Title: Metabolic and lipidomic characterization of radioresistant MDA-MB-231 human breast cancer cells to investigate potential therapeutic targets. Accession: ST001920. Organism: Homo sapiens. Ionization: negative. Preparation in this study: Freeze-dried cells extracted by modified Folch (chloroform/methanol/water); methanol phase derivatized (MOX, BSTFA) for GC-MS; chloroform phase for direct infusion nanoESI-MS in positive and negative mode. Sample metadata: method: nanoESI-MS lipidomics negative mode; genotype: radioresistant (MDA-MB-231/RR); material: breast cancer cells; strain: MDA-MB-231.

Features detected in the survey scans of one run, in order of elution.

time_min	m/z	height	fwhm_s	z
1.30	1066.8	3.7e3	2	-
1.30	836.4	3.4e3	7	-
1.30	533.2	3.2e3	5	-
1.30	888.5	3.1e3	3	-
1.30	1066.1	3.1e3	6	-
1.30	750.6	3.0e3	5	-
1.30	883.5	2.5e3	4	-
1.30	615.3	4.3e3	11	-
1.30	1069.5	3.3e3	2	-
1.30	616.9	2.9e3	13	-
1.30	614.2	3.6e3	2	-
1.30	568.5	3.3e3	1	-
1.30	630.3	3.3e3	6	-
1.30	1038.4	2.8e3	1	-
1.30	523.0	2.6e3	13	-
1.31	775.6	3.1e3	3	-
1.31	631.9	3.0e3	4	-
1.31	886.6	5.3e3	6	-
1.31	580.0	4.1e3	9	-
1.31	757.8	3.6e3	3	-
1.31	1065.2	3.5e3	3	-
1.31	820.4	2.4e3	6	-
1.31	789.6	5.0e3	4	-
1.31	595.2	4.4e3	7	-
1.31	630.8	4.1e3	3	-
1.31	819.4	3.8e3	7	1
1.31	639.3	2.8e3	3	-
1.31	832.4	2.5e3	6	-
1.31	887.6	5.1e3	10	-
1.31	559.8	4.2e3	4	-
1.31	597.7	3.4e3	13	-
1.31	805.7	3.3e3	5	-
1.31	511.9	2.6e3	4	-
1.31	864.5	2.5e3	9	-
1.31	1041.7	2.5e3	6	-
1.31	590.5	4.3e3	2	-
1.31	510.4	4.0e3	7	-
1.31	832.8	3.2e3	11	1
1.31	552.5	3.2e3	2	-
1.31	658.9	2.5e3	19	-
1.32	509.0	5.8e3	10	-
1.32	616.0	5.1e3	8	-
1.32	533.0	3.1e3	3	-
1.32	836.5	3.0e3	3	1
1.32	745.5	3.0e3	8	-
1.32	553.2	2.8e3	8	-
1.32	1014.1	2.5e3	6	-
1.32	589.7	4.5e3	3	-
1.32	576.0	4.0e3	3	-
1.32	592.3	3.9e3	1	-
1.32	783.6	3.0e3	4	-
1.32	637.0	2.4e3	7	-
1.32	538.1	6.8e3	11	-
1.32	534.4	6.2e3	3	-
1.32	581.0	3.2e3	11	-
1.32	640.0	2.9e3	7	-
1.32	816.4	2.8e3	6	-
1.32	1042.8	3.2e3	3	-
1.32	613.5	3.2e3	1	-
1.32	550.6	3.0e3	7	-
1.33	834.5	4.1e3	4	-
1.33	776.6	3.0e3	4	-
1.33	605.3	2.8e3	6	-
1.33	539.3	6.2e3	1	-
1.33	761.4	5.8e3	13	1
1.33	748.6	5.0e3	3	1
1.33	719.5	3.7e3	3	-
1.33	626.1	2.7e3	4	-
1.33	510.3	2.6e3	4	-
1.33	745.6	2.6e3	5	-
1.33	607.1	5.9e3	3	-
1.33	759.6	5.0e3	2	-
1.33	818.4	4.9e3	5	-
1.33	805.4	3.4e3	1	-
1.33	1088.1	2.5e3	7	-
1.33	593.8	6.3e3	1	-
1.33	533.0	3.2e3	6	-
1.33	774.5	3.2e3	3	-
1.33	556.9	5.9e3	7	-
1.33	509.3	5.8e3	3	-
1.33	556.6	4.8e3	4	-
1.33	616.7	3.2e3	5	-
1.33	833.6	2.7e3	2	-
1.33	1062.0	2.6e3	8	-
1.34	607.9	5.8e3	2	-
1.34	590.1	5.5e3	11	-
1.34	810.5	3.0e3	6	-
1.34	639.1	2.9e3	5	-
1.34	775.5	2.8e3	6	-
1.34	642.1	2.5e3	9	-
1.34	863.6	4.4e3	8	-
1.34	580.6	4.2e3	17	-
1.34	592.2	3.7e3	1	-
1.34	761.6	3.8e3	1	-
1.34	861.5	3.1e3	7	-
1.34	614.5	3.0e3	4	-
1.34	834.6	3.0e3	5	-
1.34	568.2	5.5e3	9	-
1.34	582.0	4.7e3	3	-
1.34	577.6	3.4e3	1	-
1.34	1063.0	3.0e3	8	-
1.34	777.5	2.6e3	7	-
1.34	598.4	3.8e3	3	-
1.34	551.2	3.6e3	6	-
1.34	762.3	3.3e3	5	-
1.34	642.1	2.8e3	10	1
1.34	748.2	2.8e3	1	-
1.35	561.7	6.7e3	3	-
1.35	600.0	3.9e3	15	-
1.35	632.1	3.6e3	10	-
1.35	637.1	3.0e3	5	-
1.35	578.1	6.3e3	9	-
1.35	567.3	4.8e3	1	-
1.35	596.3	5.4e3	8	1
1.35	784.1	4.2e3	12	-
1.35	633.7	3.0e3	7	-
1.35	549.7	2.5e3	1	-
1.35	748.6	5.8e3	3	-
1.35	630.8	4.0e3	12	-
1.35	819.5	3.6e3	7	-
1.35	576.3	3.5e3	1	-
1.35	630.3	3.1e3	6	-
1.35	888.6	3.0e3	6	-
1.35	507.1	2.7e3	5	-
1.35	844.4	2.6e3	3	-
1.36	747.7	6.6e3	1	-
1.36	787.4	6.3e3	2	-
1.36	559.4	5.9e3	3	-
1.36	790.6	4.4e3	1	-
1.36	510.8	3.6e3	1	-
1.36	597.8	3.4e3	4	-
1.36	757.7	3.0e3	3	-
1.36	775.8	3.0e3	2	-
1.36	615.8	6.4e3	4	-
1.36	556.2	3.5e3	5	-
1.36	844.4	2.7e3	3	-
1.36	1064.7	2.7e3	13	-
1.36	1062.4	2.5e3	8	-
1.36	556.9	5.1e3	9	-
1.36	549.5	3.5e3	6	-
1.36	580.6	3.3e3	3	-
1.36	548.0	2.5e3	9	-
1.36	587.8	5.6e3	13	-
1.36	758.1	4.8e3	10	-
1.36	597.1	3.5e3	8	-
1.36	863.9	3.0e3	2	-
1.36	592.2	4.8e3	7	-
1.36	759.2	4.7e3	6	-
1.36	567.4	4.6e3	1	-
1.36	614.7	2.8e3	3	-
1.36	720.6	2.6e3	2	-
1.36	622.1	2.5e3	11	-
1.37	588.9	4.2e3	8	-
1.37	718.7	4.1e3	3	-
1.37	1064.8	3.2e3	5	1
1.37	750.5	3.0e3	4	-
1.37	1041.2	2.8e3	3	-
1.37	539.7	2.8e3	2	-
1.37	641.1	2.7e3	6	-
1.37	1063.5	2.6e3	3	-
1.37	611.9	6.0e3	7	-
1.37	508.8	5.1e3	2	-
1.37	1040.8	3.9e3	3	1
1.37	749.6	3.1e3	5	-
1.37	810.4	3.0e3	2	-
1.37	810.7	2.9e3	2	-
1.37	776.4	2.7e3	5	-
1.37	599.5	2.6e3	2	-
1.37	606.9	6.3e3	8	-
1.37	567.1	5.2e3	3	-
1.37	578.4	5.0e3	1	-
1.37	886.8	3.4e3	1	-
1.37	820.4	2.5e3	4	-
1.37	607.0	6.3e3	4	-
1.37	806.9	4.5e3	12	-
1.37	576.3	4.2e3	2	-
1.37	591.1	4.2e3	9	-
1.37	759.0	3.5e3	2	-
1.37	634.5	2.5e3	9	-
1.37	746.5	2.5e3	4	-
1.37	549.9	4.0e3	3	-
1.37	835.6	3.8e3	2	-
1.37	774.5	3.6e3	5	-
1.37	534.1	3.1e3	3	-
1.37	766.5	2.9e3	6	-
1.37	833.4	2.7e3	8	-
1.38	595.2	4.1e3	4	-
1.38	633.2	3.1e3	3	-
1.38	865.5	2.7e3	8	-
1.38	1062.5	3.1e3	3	-
1.38	1039.1	2.7e3	24	-
1.38	749.6	2.5e3	1	-
1.38	617.4	2.5e3	4	-
1.38	540.2	4.0e3	5	-
1.38	511.5	3.9e3	2	-
1.38	552.1	3.8e3	10	-
1.38	762.0	3.1e3	5	-
1.38	630.8	2.9e3	2	-
1.38	775.8	2.9e3	3	-
1.38	716.6	2.7e3	3	-
